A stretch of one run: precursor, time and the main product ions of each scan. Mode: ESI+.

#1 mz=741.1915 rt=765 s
(149.042,19)
(167.054,25)
(171.079,14)
(225.043,39)
(239.095,25)
(266.989,14)
(296.104,18)
(299.059,100)
(300.061,27)
(301.056,28)
(343.015,17)
(345.981,14)
(346.973,27)
(355.070,27)
(359.027,80)
(429.080,34)
(430.090,18)
(431.098,15)
(503.105,21)
(504.107,36)
(505.097,26)
(521.735,14)

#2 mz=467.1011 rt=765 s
(76.927,6)
(152.952,8)
(166.086,7)
(183.058,4)
(203.109,6)
(208.022,3)
(209.083,5)
(237.979,7)
(267.154,5)
(326.102,4)
(337.165,4)
(359.029,10)
(361.029,5)
(380.887,4)
(418.248,7)
(431.329,5)
(449.132,5)
(465.342,5)
(465.377,4)
(467.096,100)

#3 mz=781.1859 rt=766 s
(168.059,3)
(184.888,3)
(185.869,3)
(269.081,4)
(280.693,4)
(283.031,3)
(285.013,7)
(297.082,3)
(353.971,4)
(354.991,4)
(356.072,7)
(357.068,4)
(371.099,6)
(372.085,3)
(418.796,4)
(427.953,3)
(429.079,3)
(431.078,3)
(447.115,4)
(505.150,3)
(653.487,6)
(781.187,100)

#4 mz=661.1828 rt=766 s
(116.102,7)
(140.058,8)
(167.059,7)
(221.075,8)
(225.046,9)
(239.093,7)
(268.997,7)
(281.979,7)
(299.050,10)
(342.011,8)
(356.065,12)
(357.068,10)
(358.064,7)
(359.065,11)
(371.103,9)
(373.113,8)
(379.900,7)
(394.989,9)
(429.286,8)
(431.086,14)
(447.108,10)
(661.179,100)

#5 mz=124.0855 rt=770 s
(83.060,1)
(84.042,1)
(124.086,100)

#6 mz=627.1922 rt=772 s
(190.891,7)
(209.030,3)
(224.064,3)
(225.047,13)
(226.041,3)
(227.040,5)
(263.164,3)
(270.135,5)
(285.798,3)
(291.120,5)
(294.297,4)
(300.062,4)
(323.159,4)
(331.919,4)
(366.170,4)
(372.107,5)
(373.110,6)
(496.972,4)
(518.744,4)
(623.508,4)
(625.441,3)
(627.192,100)

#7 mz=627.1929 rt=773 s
(98.999,3)
(164.041,4)
(184.895,3)
(190.903,6)
(208.040,3)
(210.022,3)
(215.151,5)
(225.047,3)
(226.040,12)
(235.119,3)
(284.807,4)
(285.836,4)
(286.000,4)
(342.028,3)
(373.099,7)
(395.173,3)
(448.137,3)
(458.166,4)
(489.364,3)
(625.234,3)
(625.444,3)
(627.193,100)

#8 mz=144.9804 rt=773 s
(121.965,100)
(123.963,8)
(131.960,11)
(144.981,28)

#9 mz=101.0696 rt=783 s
(88.999,13)
(99.002,16)
(101.070,100)

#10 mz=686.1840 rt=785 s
(168.040,13)
(207.029,21)
(209.010,21)
(212.179,18)
(223.064,31)
(225.043,100)
(281.055,22)
(283.031,15)
(285.006,40)
(297.083,31)
(298.109,14)
(299.063,62)
(355.069,99)
(356.074,16)
(359.036,19)
(360.036,16)
(371.101,79)
(372.097,23)
(373.076,19)
(373.096,35)
(373.127,21)
(429.081,20)

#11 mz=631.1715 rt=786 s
(190.905,12)
(191.000,8)
(223.057,9)
(224.069,8)
(227.038,12)
(265.103,7)
(268.004,8)
(283.027,10)
(287.003,10)
(290.829,11)
(299.055,17)
(300.062,12)
(301.061,16)
(355.076,16)
(357.080,14)
(359.029,8)
(371.106,8)
(372.109,29)
(373.099,37)
(431.099,7)
(449.135,10)
(631.169,100)

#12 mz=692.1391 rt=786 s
(168.041,42)
(181.083,44)
(190.900,52)
(191.905,42)
(209.091,54)
(214.155,46)
(215.995,52)
(223.061,69)
(225.077,48)
(226.043,48)
(227.040,69)
(267.997,38)
(286.007,65)
(358.075,60)
(374.104,38)
(463.188,46)
(533.483,38)
(625.967,60)
(631.158,44)
(634.165,40)
(689.193,44)
(692.139,100)

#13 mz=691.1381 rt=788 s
(190.898,15)
(209.015,7)
(213.112,8)
(223.060,12)
(224.063,7)
(225.043,33)
(226.047,11)
(285.010,9)
(287.005,20)
(299.057,11)
(300.055,10)
(355.070,13)
(356.074,7)
(359.070,8)
(371.112,9)
(372.070,9)
(372.100,12)
(373.119,13)
(477.825,7)
(687.485,9)
(688.159,8)
(691.135,100)

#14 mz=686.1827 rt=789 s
(190.902,12)
(207.033,33)
(209.008,12)
(223.056,22)
(224.055,15)
(225.040,100)
(227.033,22)
(281.053,25)
(285.017,29)
(297.081,47)
(298.071,12)
(299.063,88)
(300.055,21)
(310.319,17)
(355.065,73)
(356.066,32)
(359.023,27)
(371.102,92)
(372.104,52)
(373.082,19)
(429.089,29)
(686.188,23)

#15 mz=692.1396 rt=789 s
(159.116,25)
(162.910,17)
(193.003,17)
(209.074,15)
(225.036,17)
(225.060,21)
(227.025,18)
(227.077,30)
(282.057,21)
(282.996,20)
(284.041,15)
(284.811,16)
(299.755,15)
(357.065,30)
(358.090,31)
(371.112,23)
(374.100,16)
(404.827,20)
(465.025,21)
(631.100,19)
(679.414,15)
(692.137,100)

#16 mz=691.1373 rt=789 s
(190.892,8)
(212.987,5)
(216.000,6)
(223.060,12)
(224.064,9)
(225.056,10)
(227.040,7)
(283.027,5)
(297.088,6)
(299.194,5)
(300.057,12)
(301.028,6)
(301.057,6)
(356.072,6)
(357.045,8)
(357.074,11)
(371.096,6)
(372.099,7)
(373.092,7)
(431.083,5)
(637.127,5)
(691.140,100)

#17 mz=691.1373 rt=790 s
(145.018,11)
(175.131,13)
(190.901,59)
(197.074,11)
(223.065,12)
(265.022,10)
(281.055,11)
(282.281,10)
(297.081,9)
(301.049,10)
(311.312,12)
(319.070,9)
(326.955,9)
(353.752,10)
(355.066,9)
(356.067,17)
(373.102,15)
(431.086,25)
(553.265,10)
(588.560,11)
(688.470,11)
(691.137,100)

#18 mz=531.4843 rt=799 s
(192.906,15)
(216.000,9)
(280.874,4)
(306.100,9)
(324.804,7)
(361.796,6)
(364.872,4)
(425.310,11)
(427.253,5)
(453.747,4)
(487.783,6)
(489.805,9)
(490.012,8)
(514.280,4)
(529.323,9)
(529.368,10)
(529.411,7)
(531.490,100)

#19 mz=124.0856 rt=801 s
(82.066,1)
(83.059,1)
(105.955,1)
(124.085,100)

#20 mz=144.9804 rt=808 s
(121.964,100)
(123.962,6)
(131.959,21)
(144.981,33)

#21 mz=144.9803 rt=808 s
(121.964,100)
(123.962,10)
(131.960,15)
(144.980,37)

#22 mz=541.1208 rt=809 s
(223.060,3)
(230.126,3)
(281.048,5)
(283.043,3)
(283.311,3)
(295.075,3)
(299.064,7)
(301.041,4)
(373.790,4)
(417.033,3)
(419.037,3)
(448.905,3)
(495.397,3)
(497.277,3)
(506.102,4)
(521.136,9)
(522.146,2)
(530.928,3)
(536.164,3)
(537.175,4)
(538.169,3)
(541.121,100)

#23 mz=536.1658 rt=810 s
(149.042,25)
(167.052,20)
(266.998,16)
(281.051,30)
(282.051,23)
(283.027,18)
(285.017,11)
(299.015,9)
(299.062,100)
(300.063,46)
(301.059,22)
(328.955,10)
(344.976,39)
(346.973,11)
(359.032,21)
(415.040,27)
(503.109,49)
(504.107,38)
(505.108,19)
(519.131,18)
(520.151,16)
(521.140,14)

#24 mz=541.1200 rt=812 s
(149.046,2)
(150.029,1)
(151.040,1)
(167.056,2)
(281.062,2)
(299.059,7)
(300.064,2)
(301.060,3)
(302.059,3)
(346.975,1)
(362.035,1)
(503.100,1)
(505.104,4)
(506.109,5)
(507.101,1)
(521.138,5)
(522.124,1)
(538.165,6)
(538.325,2)
(539.153,3)
(539.428,1)
(541.120,100)

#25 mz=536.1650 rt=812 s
(149.045,24)
(225.040,13)
(227.019,8)
(239.094,12)
(240.088,10)
(268.001,8)
(281.054,18)
(283.034,8)
(285.025,8)
(299.061,100)
(300.064,30)
(301.062,18)
(344.952,10)
(344.973,15)
(359.032,10)
(415.037,12)
(417.027,12)
(503.102,24)
(504.109,36)
(505.100,15)
(519.137,15)
(521.144,14)

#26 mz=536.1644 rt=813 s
(149.047,20)
(168.055,9)
(190.886,9)
(208.053,9)
(225.046,14)
(239.090,9)
(267.234,11)
(281.048,22)
(299.060,100)
(300.061,44)
(301.057,10)
(344.975,10)
(345.968,15)
(415.025,9)
(417.032,10)
(503.116,29)
(504.117,22)
(505.102,25)
(519.136,23)
(520.138,20)
(521.135,9)
(536.161,27)

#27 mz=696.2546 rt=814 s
(113.028,10)
(190.903,9)
(207.033,15)
(208.038,10)
(223.062,14)
(225.043,100)
(226.046,32)
(227.023,12)
(235.123,22)
(281.048,18)
(285.006,12)
(291.131,20)
(299.061,34)
(301.050,14)
(355.062,14)
(356.068,12)
(371.098,58)
(372.092,10)
(429.088,18)
(446.115,20)
(693.512,12)
(696.253,37)

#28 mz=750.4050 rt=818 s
(204.068,3)
(331.141,9)
(387.211,5)
(465.162,3)
(471.156,7)
(505.192,5)
(693.348,17)
(694.348,4)
(695.347,8)
(709.378,100)
(710.381,37)
(711.380,60)
(711.449,4)
(712.380,14)
(713.401,4)
(750.410,4)

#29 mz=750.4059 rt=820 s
(693.346,13)
(694.346,4)
(695.347,4)
(709.302,3)
(709.380,100)
(710.385,43)
(711.380,50)
(712.381,12)

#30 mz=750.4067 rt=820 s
(387.210,3)
(693.345,9)
(695.342,3)
(709.380,100)
(710.383,41)
(711.380,43)
(712.377,18)
(713.386,4)

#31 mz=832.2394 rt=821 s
(147.075,12)
(149.043,24)
(167.054,10)
(221.075,10)
(222.082,15)
(225.040,23)
(239.072,16)
(240.102,13)
(281.049,13)
(285.007,16)
(295.101,11)
(299.061,33)
(355.069,100)
(357.066,30)
(359.033,18)
(373.080,10)
(415.035,18)
(429.087,10)
(430.097,10)
(503.103,37)
(504.106,13)
(832.236,30)

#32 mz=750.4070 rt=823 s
(331.141,4)
(693.349,10)
(694.352,5)
(695.346,6)
(709.380,100)
(710.381,38)
(711.378,46)
(712.382,18)

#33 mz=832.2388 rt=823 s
(147.068,14)
(149.045,40)
(167.057,13)
(225.042,28)
(239.091,39)
(240.089,13)
(241.098,13)
(266.996,18)
(281.048,16)
(285.008,33)
(299.061,79)
(300.065,19)
(344.976,17)
(355.066,100)
(356.072,42)
(357.069,13)
(359.026,30)
(503.113,19)
(578.132,13)
(709.372,14)
(711.380,16)
(832.237,21)

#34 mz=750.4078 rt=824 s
(219.092,4)
(331.144,4)
(693.348,10)
(694.348,7)
(695.347,6)
(709.381,100)
(710.383,37)
(711.378,45)
(712.383,16)

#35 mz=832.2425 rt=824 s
(149.044,21)
(167.054,34)
(225.042,31)
(239.094,48)
(281.051,29)
(283.030,15)
(285.009,30)
(299.058,100)
(300.060,26)
(301.055,17)
(326.963,13)
(344.973,33)
(355.070,97)
(356.073,18)
(357.066,16)
(359.027,35)
(360.026,17)
(415.036,15)
(416.043,16)
(429.088,30)
(577.131,26)
(578.115,16)

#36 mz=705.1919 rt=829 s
(224.066,12)
(225.054,12)
(227.038,11)
(264.984,9)
(283.030,12)
(285.009,25)
(286.015,10)
(299.062,32)
(355.070,11)
(356.075,14)
(357.076,13)
(371.104,15)
(372.106,11)
(373.103,23)
(374.105,10)
(431.081,10)
(438.823,8)
(445.108,13)
(448.132,10)
(645.364,34)
(646.382,22)
(705.189,100)

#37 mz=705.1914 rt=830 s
(223.065,5)
(224.063,3)
(225.045,3)
(239.088,3)
(285.009,9)
(298.093,5)
(299.081,7)
(301.062,4)
(355.074,5)
(356.064,6)
(357.065,7)
(358.074,3)
(361.040,3)
(371.098,7)
(372.104,13)
(373.097,12)
(429.085,5)
(431.088,6)
(446.128,4)
(447.117,9)
(645.366,4)
(705.188,100)

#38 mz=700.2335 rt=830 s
(149.950,13)
(223.060,36)
(225.041,53)
(267.001,28)
(281.049,15)
(283.030,14)
(285.002,26)
(285.026,16)
(286.011,18)
(287.002,16)
(297.078,22)
(299.060,33)
(300.061,23)
(301.060,13)
(355.071,40)
(356.073,23)
(357.067,36)
(359.030,30)
(371.101,100)
(372.105,24)
(445.131,26)
(645.360,23)

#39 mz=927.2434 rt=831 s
(209.014,12)
(225.040,15)
(226.041,14)
(238.156,11)
(273.931,11)
(285.006,20)
(297.084,15)
(299.057,21)
(301.061,11)
(302.084,11)
(341.025,10)
(343.002,12)
(355.076,28)
(371.101,26)
(372.099,18)
(430.090,17)
(445.130,24)
(446.123,12)
(447.119,19)
(923.010,30)
(924.032,11)
(927.239,100)

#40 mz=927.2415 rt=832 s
(148.047,7)
(226.059,7)
(266.988,8)
(285.007,10)
(286.004,10)
(299.059,28)
(301.054,9)
(355.072,29)
(356.066,10)
(357.072,9)
(359.031,9)
(371.099,33)
(372.100,16)
(373.097,18)
(445.109,12)
(447.119,13)
(448.106,8)
(503.113,7)
(923.024,9)
(923.983,8)
(924.018,11)
(927.246,100)

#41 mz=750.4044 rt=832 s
(115.966,4)
(133.110,4)
(163.100,5)
(168.041,4)
(173.132,10)
(245.063,5)
(269.095,4)
(304.228,5)
(387.205,8)
(443.142,4)
(447.164,5)
(488.214,4)
(631.425,5)
(669.437,4)
(693.351,14)
(694.349,15)
(695.352,16)
(709.379,100)
(710.381,30)
(711.367,33)
(712.373,17)
(712.406,10)

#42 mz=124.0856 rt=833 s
(82.062,1)
(124.086,100)

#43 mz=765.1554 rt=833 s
(209.011,10)
(223.072,11)
(224.064,18)
(226.042,14)
(228.047,11)
(286.006,8)
(287.001,10)
(299.055,10)
(300.065,12)
(345.915,11)
(355.063,9)
(355.932,9)
(356.091,10)
(357.068,20)
(358.058,12)
(371.056,8)
(372.101,9)
(373.096,27)
(429.103,9)
(498.711,11)
(762.196,9)
(765.154,100)

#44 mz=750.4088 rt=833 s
(184.908,10)
(200.038,10)
(256.044,9)
(265.110,9)
(268.087,11)
(271.051,11)
(402.879,11)
(421.232,9)
(471.153,20)
(488.186,11)
(489.168,9)
(494.145,9)
(598.545,9)
(693.352,11)
(695.374,16)
(709.379,100)
(709.453,19)
(710.387,15)
(711.373,36)
(712.364,12)
(712.403,13)
(713.406,12)

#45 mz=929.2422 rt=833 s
(110.069,9)
(148.068,9)
(226.041,9)
(280.986,13)
(284.025,9)
(284.997,22)
(286.994,8)
(301.055,14)
(349.786,8)
(361.021,18)
(362.031,13)
(371.097,18)
(372.095,12)
(373.093,25)
(374.099,17)
(432.081,13)
(446.098,11)
(447.277,14)
(838.608,9)
(927.165,15)
(927.242,77)
(929.255,100)

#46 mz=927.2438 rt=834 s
(223.061,13)
(225.042,18)
(226.042,14)
(266.981,11)
(268.982,15)
(282.050,15)
(283.047,30)
(285.005,19)
(286.013,12)
(299.061,51)
(301.060,16)
(356.067,23)
(371.097,47)
(371.154,13)
(372.105,38)
(373.089,21)
(416.069,12)
(446.118,21)
(447.117,21)
(923.008,38)
(924.025,13)
(927.239,100)

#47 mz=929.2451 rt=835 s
(195.971,10)
(225.042,11)
(225.054,12)
(226.024,8)
(227.045,11)
(265.095,10)
(285.010,13)
(295.902,8)
(301.043,16)
(357.074,13)
(359.069,11)
(370.159,11)
(372.099,11)
(397.053,9)
(416.957,8)
(445.159,11)
(446.142,12)
(447.117,10)
(448.123,15)
(927.198,9)
(927.246,100)
(929.240,54)

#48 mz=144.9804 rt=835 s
(121.965,100)
(123.964,5)
(131.959,13)
(144.981,29)

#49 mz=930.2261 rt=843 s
(168.036,4)
(210.013,4)
(283.043,4)
(284.035,4)
(285.014,7)
(286.024,4)
(297.898,4)
(343.028,4)
(355.070,6)
(357.071,8)
(360.030,5)
(371.093,12)
(372.104,8)
(373.100,8)
(374.094,5)
(387.033,5)
(426.894,4)
(432.080,7)
(448.118,7)
(927.243,13)
(928.243,11)
(930.224,100)

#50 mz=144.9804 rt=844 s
(121.964,100)
(123.963,5)
(131.960,15)
(144.980,26)

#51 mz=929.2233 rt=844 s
(167.050,3)
(168.037,4)
(223.063,8)
(225.040,5)
(226.044,5)
(285.008,4)
(297.085,6)
(299.062,9)
(300.050,3)
(355.067,11)
(356.070,13)
(357.069,3)
(359.031,5)
(371.101,9)
(373.098,13)
(375.085,5)
(429.081,4)
(430.089,8)
(431.089,4)
(445.125,6)
(446.120,5)
(929.223,100)

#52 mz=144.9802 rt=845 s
(121.964,100)
(123.962,9)
(131.960,19)
(144.980,23)

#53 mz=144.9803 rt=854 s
(121.964,100)
(123.962,5)
(131.960,13)
(144.980,28)

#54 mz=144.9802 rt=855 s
(121.965,100)
(123.963,5)
(131.960,11)
(144.981,25)

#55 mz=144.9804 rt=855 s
(121.964,100)
(123.962,7)
(131.960,16)
(144.980,25)

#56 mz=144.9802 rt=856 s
(121.964,100)
(123.962,10)
(131.959,19)
(133.957,4)
(144.980,28)

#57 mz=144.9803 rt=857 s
(121.964,100)
(123.962,7)
(131.959,16)
(144.980,34)

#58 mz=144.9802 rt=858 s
(121.964,100)
(123.962,8)
(131.960,13)
(144.980,30)

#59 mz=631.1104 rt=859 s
(195.962,5)
(200.972,4)
(237.983,7)
(299.035,5)
(336.988,5)
(343.943,4)
(355.064,4)
(374.091,5)
(381.222,5)
(388.974,4)
(402.974,4)
(419.816,6)
(428.907,4)
(437.859,4)
(446.935,6)
(453.996,4)
(470.984,7)
(563.368,9)
(584.231,6)
(588.870,4)
(615.115,6)
(631.113,100)

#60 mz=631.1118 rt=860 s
(80.945,5)
(87.043,7)
(107.965,6)
(152.961,6)
(167.076,5)
(177.086,7)
(184.880,12)
(216.001,9)
(235.967,9)
(237.981,6)
(239.096,7)
(260.963,6)
(301.908,5)
(333.899,5)
(360.870,5)
(363.203,9)
(368.947,7)
(380.901,5)
(462.827,7)
(516.883,6)
(624.066,5)
(631.105,100)

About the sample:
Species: Citrus sinensis
Instrument: maXis 4G
Sample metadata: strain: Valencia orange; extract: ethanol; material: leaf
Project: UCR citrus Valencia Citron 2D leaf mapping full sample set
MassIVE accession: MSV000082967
